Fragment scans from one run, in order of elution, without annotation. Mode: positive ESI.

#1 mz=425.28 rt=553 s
<peaks>
425.29 ... 100%
208.11 ... 85%
354.27 ... 70%
344.97 ... 69%
361.18 ... 69%
361.24 ... 69%
355.88 ... 65%
232.11 ... 63%
158.97 ... 59%
425.37 ... 54%
357.06 ... 41%
425.24 ... 39%
413.88 ... 35%
293.26 ... 31%
395.10 ... 28%
218.49 ... 20%
425.20 ... 20%
368.16 ... 19%
189.79 ... 11%
</peaks>

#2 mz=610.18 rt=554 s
<peaks>
610.19 ... 100%
607.50 ... 66%
606.89 ... 61%
593.15 ... 56%
607.68 ... 55%
362.95 ... 52%
267.00 ... 48%
608.42 ... 48%
357.07 ... 47%
109.35 ... 46%
149.06 ... 45%
577.12 ... 44%
498.92 ... 42%
526.32 ... 42%
578.12 ... 41%
472.97 ... 39%
355.07 ... 38%
585.71 ... 38%
226.95 ... 35%
281.05 ... 34%
366.29 ... 34%
610.41 ... 34%
117.91 ... 33%
497.27 ... 32%
540.88 ... 32%
608.65 ... 30%
312.87 ... 28%
410.15 ... 27%
606.54 ... 27%
298.32 ... 26%
409.14 ... 25%
520.58 ... 25%
609.80 ... 25%
608.52 ... 24%
197.80 ... 23%
609.96 ... 23%
</peaks>

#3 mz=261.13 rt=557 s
<peaks>
259.03 ... 100%
224.70 ... 81%
261.03 ... 77%
179.06 ... 68%
178.99 ... 66%
115.26 ... 64%
179.87 ... 60%
261.14 ... 57%
172.43 ... 47%
131.10 ... 28%
111.01 ... 11%
</peaks>

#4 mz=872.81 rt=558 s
<peaks>
226.95 ... 100%
870.79 ... 38%
869.84 ... 30%
362.94 ... 28%
227.96 ... 27%
853.23 ... 25%
329.24 ... 24%
502.87 ... 22%
158.97 ... 22%
702.87 ... 22%
870.62 ... 21%
507.90 ... 21%
872.67 ... 21%
838.55 ... 20%
362.91 ... 19%
545.25 ... 19%
770.79 ... 19%
830.20 ... 19%
140.86 ... 18%
338.97 ... 18%
752.79 ... 18%
815.10 ... 18%
774.66 ... 18%
430.91 ... 17%
243.94 ... 17%
529.40 ... 17%
733.64 ... 17%
634.89 ... 16%
498.91 ... 16%
758.28 ... 15%
770.84 ... 15%
301.21 ... 15%
634.86 ... 15%
812.76 ... 15%
838.87 ... 15%
868.68 ... 15%
</peaks>

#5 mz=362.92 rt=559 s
<peaks>
226.95 ... 100%
158.96 ... 46%
363.17 ... 10%
360.34 ... 9%
162.04 ... 7%
122.53 ... 7%
187.55 ... 7%
361.25 ... 7%
95.50 ... 7%
323.18 ... 6%
227.96 ... 6%
114.43 ... 6%
114.25 ... 6%
197.22 ... 6%
338.70 ... 5%
361.13 ... 5%
361.18 ... 5%
297.17 ... 5%
294.93 ... 4%
363.09 ... 4%
138.61 ... 4%
297.49 ... 4%
341.90 ... 4%
160.43 ... 4%
211.91 ... 4%
296.09 ... 4%
338.64 ... 4%
226.65 ... 4%
88.65 ... 4%
90.98 ... 4%
361.31 ... 3%
363.26 ... 3%
349.34 ... 3%
224.19 ... 3%
321.93 ... 3%
</peaks>

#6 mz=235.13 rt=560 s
<peaks>
235.13 ... 100%
133.59 ... 19%
223.28 ... 16%
185.44 ... 16%
212.90 ... 15%
235.03 ... 13%
177.43 ... 13%
214.30 ... 11%
189.89 ... 11%
235.21 ... 10%
235.25 ... 6%
233.07 ... 3%
</peaks>

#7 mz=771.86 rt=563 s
<peaks>
498.90 ... 100%
226.95 ... 93%
158.96 ... 61%
430.91 ... 53%
566.90 ... 42%
702.87 ... 32%
294.40 ... 25%
771.62 ... 23%
499.90 ... 22%
634.89 ... 21%
294.94 ... 20%
643.43 ... 19%
664.46 ... 19%
226.80 ... 19%
133.51 ... 18%
567.89 ... 18%
768.81 ... 18%
362.92 ... 18%
100.57 ... 18%
122.32 ... 16%
722.64 ... 16%
748.53 ... 16%
431.92 ... 16%
761.72 ... 16%
318.88 ... 15%
388.10 ... 15%
769.84 ... 15%
90.97 ... 15%
144.94 ... 15%
300.20 ... 15%
263.12 ... 14%
570.45 ... 14%
188.65 ... 14%
271.14 ... 14%
402.91 ... 14%
768.61 ... 13%
</peaks>

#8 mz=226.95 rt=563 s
<peaks>
158.96 ... 100%
90.97 ... 38%
143.96 ... 14%
227.12 ... 14%
159.96 ... 12%
160.97 ... 12%
226.94 ... 11%
83.21 ... 11%
227.06 ... 11%
159.91 ... 9%
225.10 ... 9%
161.92 ... 7%
162.00 ... 5%
75.79 ... 4%
</peaks>

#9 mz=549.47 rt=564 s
<peaks>
549.46 ... 100%
226.95 ... 30%
298.35 ... 26%
364.77 ... 25%
277.22 ... 24%
527.96 ... 24%
299.15 ... 21%
352.82 ... 21%
547.21 ... 21%
331.18 ... 20%
491.40 ... 20%
547.49 ... 20%
547.31 ... 20%
485.96 ... 19%
178.98 ... 19%
280.15 ... 19%
481.27 ... 18%
278.22 ... 17%
450.83 ... 17%
549.35 ... 17%
295.25 ... 16%
544.92 ... 16%
549.29 ... 15%
448.86 ... 15%
545.65 ... 12%
453.63 ... 10%
546.56 ... 9%
549.57 ... 7%
408.69 ... 6%
157.75 ... 3%
313.02 ... 3%
398.69 ... 3%
</peaks>

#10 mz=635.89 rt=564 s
<peaks>
430.92 ... 100%
362.93 ... 73%
226.95 ... 45%
158.96 ... 43%
498.90 ... 38%
431.92 ... 23%
363.95 ... 18%
227.96 ... 15%
635.56 ... 15%
633.42 ... 14%
138.80 ... 13%
294.95 ... 13%
180.45 ... 13%
178.99 ... 12%
632.56 ... 12%
434.48 ... 11%
634.09 ... 11%
363.42 ... 11%
430.55 ... 11%
633.46 ... 11%
321.14 ... 10%
566.89 ... 10%
634.38 ... 10%
576.77 ... 10%
432.93 ... 9%
210.80 ... 8%
633.52 ... 8%
159.97 ... 8%
397.89 ... 8%
569.85 ... 8%
633.55 ... 8%
633.13 ... 8%
93.24 ... 8%
366.34 ... 7%
497.11 ... 7%
431.19 ... 7%
</peaks>

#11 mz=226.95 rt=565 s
<peaks>
158.96 ... 100%
188.10 ... 32%
159.97 ... 14%
146.97 ... 4%
</peaks>

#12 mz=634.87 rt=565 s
<peaks>
430.91 ... 100%
362.93 ... 72%
226.95 ... 66%
158.97 ... 25%
363.94 ... 21%
631.49 ... 19%
498.91 ... 17%
90.96 ... 16%
372.27 ... 15%
180.18 ... 13%
227.96 ... 13%
632.75 ... 13%
354.72 ... 13%
283.12 ... 12%
90.98 ... 12%
364.93 ... 12%
431.92 ... 12%
164.92 ... 11%
255.55 ... 11%
564.46 ... 11%
634.90 ... 11%
286.36 ... 11%
419.55 ... 11%
306.16 ... 11%
435.16 ... 10%
503.63 ... 10%
566.90 ... 10%
233.15 ... 10%
632.45 ... 10%
327.21 ... 9%
360.53 ... 9%
432.91 ... 9%
572.86 ... 9%
499.93 ... 8%
434.74 ... 8%
367.00 ... 8%
</peaks>

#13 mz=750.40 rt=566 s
<peaks>
711.38 ... 100%
709.38 ... 96%
710.38 ... 65%
693.35 ... 46%
694.35 ... 34%
695.36 ... 32%
542.91 ... 30%
648.03 ... 29%
147.12 ... 29%
394.15 ... 29%
250.90 ... 27%
708.71 ... 27%
122.07 ... 27%
225.07 ... 27%
431.13 ... 27%
748.52 ... 26%
471.58 ... 24%
712.38 ... 23%
269.10 ... 23%
271.17 ... 23%
331.16 ... 23%
294.95 ... 22%
677.31 ... 22%
696.35 ... 22%
697.99 ... 21%
747.63 ... 21%
350.34 ... 20%
489.18 ... 20%
656.31 ... 20%
634.88 ... 20%
655.30 ... 20%
124.63 ... 19%
226.95 ... 19%
362.92 ... 19%
415.09 ... 19%
545.16 ... 19%
</peaks>

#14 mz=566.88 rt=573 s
<peaks>
362.93 ... 100%
430.91 ... 44%
226.95 ... 41%
158.97 ... 35%
434.92 ... 19%
91.51 ... 17%
296.06 ... 16%
92.17 ... 14%
240.62 ... 14%
564.37 ... 14%
148.60 ... 14%
363.93 ... 13%
565.37 ... 13%
438.17 ... 12%
498.91 ... 12%
230.94 ... 12%
392.98 ... 12%
425.36 ... 12%
229.08 ... 11%
90.97 ... 11%
566.89 ... 11%
294.94 ... 11%
231.94 ... 10%
428.28 ... 10%
364.92 ... 10%
485.29 ... 9%
564.44 ... 9%
307.92 ... 8%
141.57 ... 8%
565.30 ... 8%
338.31 ... 7%
316.37 ... 6%
364.67 ... 6%
227.75 ... 5%
310.30 ... 5%
380.12 ... 5%
</peaks>

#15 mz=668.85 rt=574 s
<peaks>
226.95 ... 100%
362.92 ... 48%
158.97 ... 45%
666.57 ... 45%
634.88 ... 44%
430.92 ... 36%
326.03 ... 31%
666.64 ... 31%
154.26 ... 30%
566.88 ... 30%
135.06 ... 29%
328.95 ... 28%
642.77 ... 28%
283.27 ... 26%
287.15 ... 26%
363.94 ... 25%
401.07 ... 25%
544.14 ... 25%
668.98 ... 23%
294.95 ... 22%
303.24 ... 21%
665.36 ... 21%
668.66 ... 21%
431.92 ... 21%
313.97 ... 20%
385.38 ... 20%
435.16 ... 19%
489.88 ... 19%
498.90 ... 19%
627.04 ... 18%
239.95 ... 17%
302.23 ... 17%
321.85 ... 17%
</peaks>

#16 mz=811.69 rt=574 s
<peaks>
811.67 ... 100%
809.66 ... 63%
792.92 ... 49%
808.74 ... 46%
791.88 ... 45%
541.87 ... 44%
291.95 ... 42%
377.24 ... 42%
362.94 ... 40%
111.01 ... 39%
226.95 ... 39%
509.34 ... 39%
149.13 ... 39%
745.67 ... 37%
158.96 ... 36%
634.88 ... 35%
674.83 ... 34%
377.31 ... 33%
809.49 ... 33%
811.32 ... 32%
808.88 ... 32%
188.02 ... 30%
792.79 ... 30%
372.96 ... 29%
809.75 ... 28%
474.95 ... 27%
734.26 ... 27%
200.95 ... 26%
559.26 ... 26%
227.95 ... 25%
678.17 ... 25%
743.68 ... 25%
789.77 ... 25%
809.37 ... 25%
808.55 ... 25%
695.35 ... 24%
</peaks>

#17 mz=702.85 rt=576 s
<peaks>
430.91 ... 100%
226.95 ... 54%
362.93 ... 33%
566.88 ... 21%
498.90 ... 16%
158.96 ... 13%
431.92 ... 12%
227.95 ... 12%
647.44 ... 12%
498.89 ... 11%
432.91 ... 10%
138.47 ... 10%
158.99 ... 9%
149.26 ... 9%
700.61 ... 9%
422.18 ... 8%
634.87 ... 8%
90.99 ... 8%
634.89 ... 8%
294.93 ... 8%
469.82 ... 7%
501.97 ... 7%
298.91 ... 7%
301.40 ... 7%
699.63 ... 7%
230.93 ... 7%
416.24 ... 7%
625.41 ... 7%
671.48 ... 7%
352.90 ... 6%
670.48 ... 6%
229.22 ... 6%
370.41 ... 6%
434.38 ... 6%
228.96 ... 6%
363.92 ... 6%
</peaks>

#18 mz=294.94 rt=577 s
<peaks>
158.96 ... 100%
226.95 ... 87%
90.97 ... 35%
145.10 ... 31%
226.29 ... 31%
144.86 ... 30%
182.14 ... 29%
295.15 ... 28%
126.68 ... 27%
105.08 ... 24%
295.10 ... 24%
293.18 ... 22%
78.92 ... 21%
145.47 ... 20%
132.98 ... 20%
293.20 ... 18%
82.60 ... 17%
159.68 ... 14%
122.55 ... 13%
225.96 ... 13%
295.28 ... 13%
252.81 ... 7%
189.54 ... 3%
</peaks>

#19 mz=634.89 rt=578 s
<peaks>
362.93 ... 100%
430.92 ... 93%
226.95 ... 91%
227.96 ... 46%
158.96 ... 37%
79.59 ... 25%
227.01 ... 25%
188.98 ... 23%
138.97 ... 21%
246.89 ... 21%
363.93 ... 21%
432.92 ... 21%
285.38 ... 20%
498.91 ... 20%
598.42 ... 20%
146.31 ... 19%
178.13 ... 18%
247.36 ... 18%
364.93 ... 18%
433.96 ... 18%
632.53 ... 18%
157.38 ... 18%
499.89 ... 18%
566.90 ... 18%
633.39 ... 18%
631.45 ... 17%
305.40 ... 17%
319.22 ... 16%
631.59 ... 16%
166.16 ... 15%
216.92 ... 15%
294.03 ... 15%
350.81 ... 14%
632.46 ... 14%
424.74 ... 14%
87.73 ... 14%
</peaks>

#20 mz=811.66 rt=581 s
<peaks>
811.68 ... 100%
479.36 ... 36%
490.26 ... 34%
648.92 ... 30%
745.98 ... 29%
791.51 ... 29%
811.39 ... 29%
564.51 ... 28%
158.96 ... 27%
667.45 ... 27%
677.89 ... 27%
130.41 ... 27%
710.34 ... 27%
430.91 ... 26%
809.59 ... 25%
226.95 ... 25%
252.88 ... 24%
362.93 ... 24%
406.95 ... 24%
719.89 ... 24%
437.24 ... 23%
407.27 ... 23%
409.15 ... 23%
344.83 ... 22%
793.51 ... 21%
542.93 ... 20%
608.87 ... 20%
675.90 ... 20%
575.65 ... 19%
809.65 ... 19%
809.71 ... 19%
514.86 ... 18%
808.69 ... 18%
544.46 ... 18%
566.88 ... 17%
809.52 ... 17%
</peaks>

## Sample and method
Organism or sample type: Homo sapiens
MS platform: maXis
Preparation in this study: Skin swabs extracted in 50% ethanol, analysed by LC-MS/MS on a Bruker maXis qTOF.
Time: day 10
Material: facial skin swab
Title: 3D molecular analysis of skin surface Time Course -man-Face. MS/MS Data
